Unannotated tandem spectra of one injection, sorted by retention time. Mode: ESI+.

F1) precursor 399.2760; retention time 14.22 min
351.8334 999
133.9765 778
352.8346 607
353.8442 579
354.8311 449
115.9638 409
199.0666 358
271.1624 352
197.0758 295
355.8258 295
333.8264 284
266.8976 278
314.8233 272
140.0704 267
312.8488 267
327.8307 255
335.8217 250
336.8163 238
272.9082 227
89.0595 221
329.8224 221
346.8387 221
371.8452 221
191.1794 210
112.9537 204
275.9030 204
117.9621 199
154.0156 193
201.8568 193
228.8760 193
83.0326 187
98.9941 187
104.0483 187
258.1842 187
101.0626 182
203.9020 182

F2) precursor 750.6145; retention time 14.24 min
140.0696 999
177.1147 982
693.4048 775
95.0856 672
457.7622 655
463.7492 603
681.5602 603
191.0503 586
503.3103 586
320.0664 569
408.8241 569
748.4101 569
247.1690 551
404.1205 551
371.0284 534
371.1522 534
620.9730 534
663.9590 534
118.9718 517
302.8427 517
313.0179 517
450.3868 517
582.6319 517
604.0533 517
388.8650 500
468.2964 500
660.5869 500

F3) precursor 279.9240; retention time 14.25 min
219.0594 999
149.0238 737
149.0467 211
277.9052 208
201.0399 186
228.9431 138
254.8938 135
95.0005 128
183.0310 128
219.0938 120
235.8800 120
154.0764 117
173.0451 117
278.1681 113
147.0343 109
147.0665 109
172.0437 109
203.0548 109
251.8795 109
245.1563 106
251.9111 106
257.9924 106
117.0693 98
133.0275 98
171.0392 98
247.8916 98
230.9022 95
246.9116 95
277.2141 95
167.0368 91
225.0431 91
234.9628 91
248.9073 91
173.0592 87
174.9897 84
246.9380 84

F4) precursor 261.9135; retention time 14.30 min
256.8910 999
150.9582 393
233.9008 381
238.9037 368
239.8902 312
211.8941 306
228.8945 293
233.8834 293
238.8793 262
209.8866 256
210.8867 256
255.8943 244
148.9668 237
177.9547 212
123.9774 206
133.9766 206
204.9439 206
74.9363 200
149.0335 200
161.9714 194
219.1777 194
229.8961 194
237.9972 194
251.8868 194
230.8860 187
254.9133 187
122.9653 181
203.8780 181
217.0683 181
240.8871 181
260.2397 181
170.0357 175
240.0017 175
255.9164 175
110.9598 169
195.0725 169

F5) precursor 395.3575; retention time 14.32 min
351.8331 999
347.8906 758
115.9601 334
115.9683 290
349.8664 270
349.8982 201
328.8150 197
133.9731 189
348.8298 185
253.9049 161
333.8242 161
308.2505 153
209.8822 145
329.8877 145
243.2115 141
351.8796 141
119.0853 133
271.0072 133
352.8049 129
372.8499 129
183.1173 125
185.1405 125
186.0456 125
324.8992 125
348.8938 125
371.8663 125
373.8231 125
378.1479 125
115.9836 121
193.1125 121
304.1895 121
153.9320 117
189.0034 117
322.8798 117
332.7885 117
368.8113 117

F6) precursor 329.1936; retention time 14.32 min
281.8985 999
263.8882 597
252.9044 307
280.9093 301
253.9104 290
281.9204 290
236.9026 284
258.8867 284
255.9049 278
280.8976 266
107.0521 260
285.9088 230
277.8822 225
135.0817 207
189.0266 207
219.8785 207
307.8878 207
254.9133 195
93.0338 189
134.0411 183
229.9472 183
169.1625 177
175.8717 177
271.1685 177
153.0633 171
237.9948 171
284.8795 171
115.0540 165
227.0339 165
259.8867 165
284.9002 165
118.0934 160
161.0939 160
233.9010 160
264.8956 160
271.2694 160

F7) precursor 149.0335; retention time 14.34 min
121.0292 999
122.0311 149
111.0421 94
93.0363 62
80.0265 48
98.0466 36
123.9655 34
118.9684 27
94.0435 22
97.0315 20

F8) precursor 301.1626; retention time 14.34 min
251.9107 999
245.0769 894
133.0801 620
116.9690 536
133.1016 526
281.8990 473
235.9164 452
233.9104 399
102.9690 378
261.8746 378
248.1712 347
238.8765 336
267.1177 336
93.0663 326
225.8936 326
279.8890 326
212.0322 315
261.8894 315
151.9857 305
255.1553 305
260.8599 305
279.8609 305
297.9184 305
266.8500 294
269.9196 294
249.9106 284
255.9458 284
272.9183 284
283.0248 284
98.9606 273
109.0763 273
207.8998 273
233.7910 273
235.8906 273
239.8878 273
251.8528 273

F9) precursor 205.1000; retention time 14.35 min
149.0237 999
135.9682 129
150.0276 112
151.9880 108
133.9712 99
153.9812 85
167.0269 64
179.9739 62
153.0463 51
134.9803 48
104.9716 45
133.9915 45
96.9501 42
167.0427 39
121.0277 38
105.9794 34
191.0144 33
148.9587 31
110.1485 28
114.9571 28
116.9815 28
89.9647 27
135.9906 27
150.9740 27
199.9604 25

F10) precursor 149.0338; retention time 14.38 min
121.0283 999
121.0398 577
93.0353 142
122.0340 100
121.0533 80
132.1013 47
116.9723 46
133.0981 32
123.0400 29
79.0175 27
98.0339 27
116.9931 27
123.0298 27
135.0710 25
120.8879 22

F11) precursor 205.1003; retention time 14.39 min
149.0230 999
133.9746 171
118.9664 142
181.9714 139
153.9818 137
102.9488 119
150.0283 109
151.0247 99
149.1087 92
119.0703 85
121.0445 85
121.0277 80
120.0814 67
135.9727 67
109.9735 65
146.0991 60
151.9819 60
193.0040 60
105.9557 57
90.9475 55
167.0309 55
168.9773 55
75.9361 52
134.9767 50
179.9780 50
154.9707 45
161.9908 45
150.9156 37
158.9657 37
105.9857 35
148.8784 35
150.0818 30
153.0785 30
168.9654 30

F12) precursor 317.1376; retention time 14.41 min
251.9128 999
269.9169 318
219.8790 220
253.9053 212
315.1580 195
231.8996 174
205.0162 169
265.9289 169
315.0544 165
235.9205 157
248.8928 157
105.0704 148
167.8767 144
271.9051 135
201.8894 131
232.9094 131
234.8760 131
269.9825 131
301.0843 131
160.0348 127
221.0491 123
229.0451 123
257.9014 123
269.8819 123
172.9927 119
203.9698 119
235.9094 119
255.2311 119
268.9095 119
293.9052 114
91.0541 110
151.9838 110
227.9736 110
277.9128 110
170.8591 106
208.8965 106

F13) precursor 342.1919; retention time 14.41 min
301.1410 999
139.9864 307
261.8947 303
148.9616 280
301.1677 220
240.2341 208
294.8670 201
210.8885 197
167.0645 155
297.8894 155
140.0659 151
109.0299 136
277.2064 136
171.9814 132
230.9046 132
324.8661 132
126.0983 129
79.9606 121
298.9233 121
314.8840 121
272.8652 117
116.9682 114
173.0733 110
88.0742 106
213.0723 106
226.8748 106
231.1070 106
244.9215 106
274.8716 106
293.2076 106
300.0811 106
134.0021 102
161.1172 102
193.8834 102
244.8664 102
262.9235 102

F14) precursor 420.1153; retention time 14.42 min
310.0482 999
158.9628 406
351.8307 393
133.9808 386
371.8452 373
294.9475 366
313.0975 366
309.8086 346
354.8360 326
235.0270 320
355.8214 313
399.0966 293
354.8228 286
381.1204 286
186.2272 280
322.8237 280
353.8244 260
351.8065 253
171.1353 240
281.9982 233
355.2781 233
400.2813 233
185.1301 226
203.0526 226
364.0232 226
218.8967 220
302.0786 213
331.9400 213
336.0301 213
381.1664 213
253.9903 206
274.8487 206
311.0439 206
322.9265 206
358.9908 206
376.8778 206

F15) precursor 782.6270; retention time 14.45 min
184.0734 999
599.5063 109
184.0977 52
600.5073 46
301.1436 44
350.2706 40
86.0967 30
185.0744 29
341.9229 23
245.2227 22
86.0941 21
147.1120 20

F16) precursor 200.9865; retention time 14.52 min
133.9772 999
148.9602 469
150.9854 409
151.9843 389
196.9735 375
148.9566 329
155.9757 295
132.9597 261
78.0300 241
125.0998 194
171.9834 194
179.9533 194
83.9319 181
105.9731 181
114.9473 181
146.9403 174
157.9790 174
171.9714 174
102.9488 168
107.9553 168
132.9816 168
158.1079 168
177.9996 154
178.9977 148
142.1644 141
135.9906 114
103.9811 101
137.9865 101
161.9655 101
154.0022 67
134.1492 54
156.9743 54

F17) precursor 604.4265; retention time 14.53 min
177.1265 999
263.1606 679
207.1013 657
475.2319 324
163.0735 269
178.1299 232
219.1375 218
531.2859 102
264.1633 101
121.0655 99
140.0664 96
87.0470 87
161.0964 81
208.1043 77
531.3099 76
263.1896 57
588.3355 43
369.2301 42
587.3629 42
476.2426 39
163.0924 38
218.1306 38
177.1571 36
220.1385 36
370.2340 35
284.7426 34
262.1529 31
207.1478 30
122.0740 27
198.9637 27
248.9000 27
591.4072 27
416.7706 26
431.7378 26
178.1569 25
324.0884 25

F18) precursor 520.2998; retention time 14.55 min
433.2323 999
415.2143 409
237.8909 398
337.2821 393
434.2452 303
246.0055 287
195.0199 282
360.1577 282
493.8303 276
337.2713 260
195.0040 244
410.7391 244
313.2699 239
416.2317 234
503.3016 207
480.8317 197
109.1001 191
278.9703 191
456.7867 191
95.0871 186
313.2021 186
433.2628 181
239.9922 175
248.8976 175
328.8569 175
393.1694 175
518.4831 175
119.0736 170
121.0782 170
145.0629 170
278.9167 170
392.1047 170
304.8519 165
390.4575 165
439.9833 165
88.0454 159

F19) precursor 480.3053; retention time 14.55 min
341.3074 999
464.3145 271
464.2929 247
267.9038 238
98.9848 229
341.3710 229
460.2792 219
452.8536 210
310.3100 201
320.8294 191
185.2342 173
304.8466 168
414.8290 163
208.0345 159
199.1235 154
277.0662 154
302.2275 149
310.8333 149
311.3139 149
377.7848 149
474.8611 149
236.8861 145
307.8582 145
85.0534 140
109.0635 140
256.9116 140
285.0785 140
403.7697 140
426.3158 140
132.0617 135
310.8603 135
371.8603 131
478.3140 131
189.0918 126
256.0486 126
398.8417 126

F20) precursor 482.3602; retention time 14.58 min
341.3026 999
342.3041 466
310.3135 281
421.2711 185
464.3153 155
155.0267 96
216.0712 90
227.1987 88
435.1416 83
314.1429 73
371.1551 71
228.2418 69
142.0257 65
243.0898 63
315.9171 63
316.7584 63
420.8181 63
155.0145 61
182.8936 61
209.8777 61
410.9315 61
102.9488 59
342.3651 59
97.1024 55
258.9817 55
346.7411 55
410.1591 55
437.1301 55
446.3285 55
472.2567 55
179.1800 53
253.0177 53
464.3361 53
133.0840 51
198.0492 51
290.8479 51

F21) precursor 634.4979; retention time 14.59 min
617.4213 999
165.0919 377
491.3546 377
89.0573 355
291.2325 311
632.4918 289
140.0640 266
247.2243 252
491.2838 252
140.0894 237
165.0229 237
353.2133 237
365.9856 237
456.9699 237
485.3470 237
535.1398 237
617.4850 237
199.9625 229
131.0661 222
133.0963 222
161.1347 222
119.0486 215
219.1300 215
303.1570 215
336.2687 215
404.9148 215
445.1036 215
459.6966 215
529.1895 215
175.0748 207
248.2049 207
317.1863 207
404.2097 207
416.9331 207
498.1275 207
499.7106 207

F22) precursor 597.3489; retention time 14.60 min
337.2723 999
338.2762 300
313.2745 217
241.9927 119
149.0259 110
242.9359 103
285.9528 95
140.0716 93
261.0368 91
317.0718 89
491.6875 75
595.3833 75
309.9406 68
337.3138 65
302.1397 63
582.6080 63
95.0811 61
185.0113 60
294.2150 60
532.6937 60
97.0617 58
323.1934 58
327.9387 58
530.6942 56
578.1400 56
123.1164 54
338.2534 54
476.1570 54
490.1477 54
525.6879 54
533.1798 54
391.1081 53
409.0717 53
477.8220 53
96.0988 51
118.0036 51

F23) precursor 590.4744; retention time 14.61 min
315.1540 999
573.3981 771
301.1395 680
291.2244 400
247.2077 361
574.3936 277
177.1060 215
205.0937 189
135.0834 182
335.2620 172
149.0185 169
317.1796 153
447.2658 143
135.1226 120
275.2321 120
239.1463 114
267.2678 114
288.0404 114
273.2091 111
134.9500 107
243.0921 107
410.2119 107
231.1488 104
248.2049 104
269.0953 104
447.3031 104
501.1283 104
165.0937 101
416.1021 101
527.7607 101
544.8011 101
156.1296 98
222.9422 98
298.1827 98
317.2545 98
423.3183 98

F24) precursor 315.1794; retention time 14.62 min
251.9122 999
315.1770 923
279.2329 912
117.9596 554
133.1016 554
271.8596 543
165.1369 391
271.8727 380
276.8547 369
299.2436 369
115.9621 348
187.0512 348
300.8877 348
202.0112 337
209.1443 337
177.2121 326
264.9030 326
313.3701 326
293.9000 315
154.0003 304
168.0573 304
200.8836 304
209.8844 293
259.1222 293
274.8792 293
86.0601 282
103.0544 282
177.0084 282
238.8575 282
245.8999 282
246.9091 282
269.9422 282
134.9945 271
213.8707 271
216.1175 271
221.1879 271

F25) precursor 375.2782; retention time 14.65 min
375.2758 999
339.2762 483
90.9766 466
181.0466 441
369.8964 441
328.2587 425
267.0271 333
117.9753 325
129.9556 316
209.1332 300
353.8588 300
348.9366 283
255.9335 275
318.8024 275
134.9998 258
235.1599 258
369.8203 258
152.0593 250
182.0829 250
249.9686 250
270.8938 250
271.1055 250
315.8654 250
327.0467 250
330.1324 250
74.9376 241
93.0678 241
181.0928 241
277.2395 241
318.1221 241
327.0965 241
329.8209 241
193.1019 233
194.1094 233
238.0137 233
266.8750 233

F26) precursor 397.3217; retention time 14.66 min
351.8314 999
271.1503 288
373.8264 272
333.8226 256
199.0697 230
351.8566 220
352.8348 194
157.0644 188
209.8999 188
271.1660 188
351.8968 188
185.9662 183
287.2667 183
206.9958 178
257.8989 173
351.1821 173
121.1001 167
285.2465 167
305.8256 167
263.1345 162
273.1003 162
301.1321 162
395.1936 157
117.9620 152
158.9946 152
335.8365 152
363.3254 152
168.0930 146
175.9712 146
249.1609 146
251.9159 146
277.2344 146
318.2805 146
330.9116 146
393.8770 146
395.2453 146

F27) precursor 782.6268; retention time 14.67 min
184.0738 999
599.5013 152
185.0751 75
600.5028 43
184.1057 42
86.0964 36
782.6373 27
104.1085 26
140.0666 25
263.2367 21

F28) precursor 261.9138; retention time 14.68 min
209.9004 999
211.8995 711
233.8951 415
202.0170 406
246.9091 381
190.9995 364
239.8978 364
194.0091 347
200.8619 322
181.0866 288
215.0027 288
199.1192 279
253.9049 279
258.9004 279
133.0857 271
140.0840 271
162.0941 271
251.8600 271
116.9864 262
153.0747 254
161.9694 254
226.9001 254
227.1261 254
227.9112 254
74.9362 245
162.9078 245
199.0112 237
236.8743 237
240.8728 237
159.9360 229
220.8738 229
229.8961 229
231.8919 229
119.9539 220
133.9702 220
142.9887 220

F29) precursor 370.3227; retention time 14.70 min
227.1283 999
368.4225 520
121.0634 297
165.0876 241
368.3189 224
89.0587 213
335.2987 185
106.0928 126
107.0885 126
125.0929 126
165.1684 119
208.0896 119
320.7980 119
227.1561 115
242.0574 115
310.1859 112
166.1003 108
312.8716 108
110.0602 105
119.0920 105
171.0172 105
268.2647 105
337.8622 105
81.0347 101
295.9505 101
118.0901 98
139.0730 98
215.0117 98
219.1346 98
228.1378 98
237.8861 98
240.8894 98
255.2140 98
327.1519 98
350.8351 98
123.1368 94

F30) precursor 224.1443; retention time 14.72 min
165.0540 999
91.0562 497
93.0691 478
164.9474 425
177.9555 411
121.0633 387
135.0425 325
89.0386 315
117.9822 315
121.0731 315
119.0534 282
155.9739 258
187.9621 215
91.0482 186
148.9680 182
215.8858 177
142.9631 172
188.0890 167
160.9462 163
171.0171 158
103.0544 153
127.1508 153
173.9928 153
200.9682 148
181.9755 143
184.9801 143
85.0308 139
118.9617 139
133.9737 139
118.0635 134
131.9684 134
163.0759 134
175.9631 134
132.9692 129
104.0576 124
140.0640 124

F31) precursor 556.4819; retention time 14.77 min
371.2299 999
539.4191 231
372.2314 198
371.2571 139
372.2173 102
264.2616 98
221.1380 97
265.1581 97
140.0644 95
556.4803 92
496.2804 75
327.2200 70
391.0687 62
327.1851 61
554.3145 61
327.2044 59
131.0871 57
89.0537 54
95.0885 54
264.2780 54
488.0622 54
212.9046 52
234.1937 52
386.0445 52
538.7579 52
286.9917 51
388.2704 51
491.6638 51
133.0839 49
149.1269 49
332.9503 49
372.2707 49
481.7182 49
498.7289 49
553.0501 49
86.0573 47

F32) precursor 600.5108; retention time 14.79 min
337.2753 999
415.2483 999
415.2615 891
338.2831 817
177.1223 459
140.0668 412
415.2981 365
416.2394 351
89.0610 297
338.2573 283
416.2553 283
339.2818 277
437.3733 263
539.0229 243
156.1009 236
368.8847 236
249.1222 230
471.1329 230
122.1045 223
542.1780 223
159.1143 216
194.1115 216
566.1080 209
157.1047 203
283.2746 203
440.1020 203
503.7395 203
519.2390 203
416.3362 196
533.8374 196
533.9930 196
276.0479 189
299.8874 189
333.2325 189
425.9713 189
445.1326 189

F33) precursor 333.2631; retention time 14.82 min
331.2256 999
275.1990 428
269.8781 417
97.0994 406
253.9390 384
93.0604 373
218.8536 373
237.8743 362
153.1258 351
218.1793 351
170.9250 340
172.1099 340
241.8883 340
175.0059 318
218.8876 318
264.9129 318
289.0649 318
187.0763 307
95.0915 285
250.8916 285
161.1308 274
285.1042 274
307.9279 274
111.9731 263
233.8869 263
271.8975 263
331.1762 252
256.8846 242
286.9009 242
130.0777 230
247.1064 230
307.9414 230
161.0938 220
309.9675 198
288.8749 176
323.9120 176

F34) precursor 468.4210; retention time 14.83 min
283.1729 999
133.0864 185
177.1069 127
284.1749 117
466.3008 79
145.0020 67
204.0703 55
155.1022 54
251.0832 54
225.1671 52
245.9935 51
265.1846 51
276.8649 51
218.9352 49
245.2186 49
215.1262 47
413.3648 47
444.8355 47
212.1080 46
449.8086 46
389.0007 44
89.0653 43
190.8979 43
210.2038 43
320.8336 43
322.8192 43
382.7640 43
388.7803 43
435.2533 43
466.5454 43
302.8026 41
338.2675 41
97.1039 40
195.9886 40
226.0385 40
251.9790 40

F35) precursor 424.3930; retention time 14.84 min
239.1484 999
133.0861 222
240.1541 132
407.3287 117
406.0844 100
169.1644 86
156.0531 73
162.0005 69
324.3447 67
409.3069 65
232.9864 63
335.2812 63
407.2963 63
206.8768 61
381.8181 61
133.1263 59
158.0501 59
197.1303 59
201.1245 59
218.0368 59
349.2712 59
361.0471 59
123.0841 58
322.8164 58
145.1034 56
164.1509 56
181.9879 56
188.0218 56
225.1464 56
255.9824 56
299.0370 56
157.1066 54
301.1400 54
368.1118 54
111.0436 52
189.1570 52

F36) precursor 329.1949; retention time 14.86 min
329.1909 999
281.8987 350
327.2500 241
261.2271 214
263.9396 202
327.2127 202
219.1595 152
195.1387 144
303.9171 136
93.0677 132
230.8882 132
311.2436 132
189.0770 128
248.8831 128
228.0707 124
240.8799 124
243.2067 124
269.8969 124
185.0842 117
203.0525 117
246.9163 117
270.2743 117
278.2165 117
293.2495 113
133.0875 109
175.8757 109
219.1481 109
263.8874 109
91.0657 105
157.0663 105
248.8976 105
167.0921 101
240.9250 101
123.9740 97
232.8930 97
259.0950 97

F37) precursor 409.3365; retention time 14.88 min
391.3004 999
119.0849 662
209.1349 575
199.1496 550
238.1657 506
311.2339 493
363.2989 462
125.1338 425
169.0980 393
258.2431 393
171.1083 387
233.1348 362
95.0831 356
257.1933 350
101.0733 331
147.1147 331
237.1685 325
195.1140 312
289.1968 293
159.1200 287
215.0188 287
255.1785 275
335.1604 275
255.1675 268
209.1221 250
297.2184 244
285.1855 237
321.2181 237
222.0926 231
314.3545 231
121.0984 225
184.1357 225
210.9969 225
249.1415 225
264.1859 219
224.1254 212

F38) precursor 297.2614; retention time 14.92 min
229.1413 999
251.9038 644
125.1289 306
121.0933 289
240.1320 281
228.8990 272
148.9643 264
183.1172 264
91.0570 256
163.1404 256
163.1071 239
282.2603 239
85.0647 231
155.0450 231
295.1609 231
197.0873 223
209.1708 223
225.9096 215
133.9755 206
135.9691 198
210.8857 198
233.8962 198
236.0692 198
295.2293 198
115.0786 190
179.9286 190
262.9706 190
214.1394 182
281.1273 182
281.1889 182
253.8999 173
220.9238 157
271.9126 149
101.0625 124
197.9522 124
185.1737 107

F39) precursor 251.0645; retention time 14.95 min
153.0709 999
152.0609 516
175.0159 417
241.9910 375
233.0305 361
154.0728 352
153.1019 286
169.0639 277
95.0460 253
179.0549 230
152.0781 173
103.0155 169
196.9563 155
196.9716 150
155.0583 145
169.1066 145
91.0555 141
139.0043 141
209.8999 141
211.0770 136
139.0296 131
179.0857 127
187.0344 127
190.8979 122
207.0067 122
193.0720 113
163.0329 108
153.0065 103
77.0366 99
149.1437 99
181.9982 99
186.0267 99
155.9689 89
138.9881 84
148.1955 66
135.1048 61

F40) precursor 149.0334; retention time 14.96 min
123.9641 999
121.0304 328
93.0663 181
88.0741 157
123.9791 147
108.9069 138
123.8547 138
104.9496 133
111.0597 128
117.9986 114
121.0411 114
121.9286 114
120.9098 105
96.9410 100
121.0663 95
124.0984 48
134.9962 33
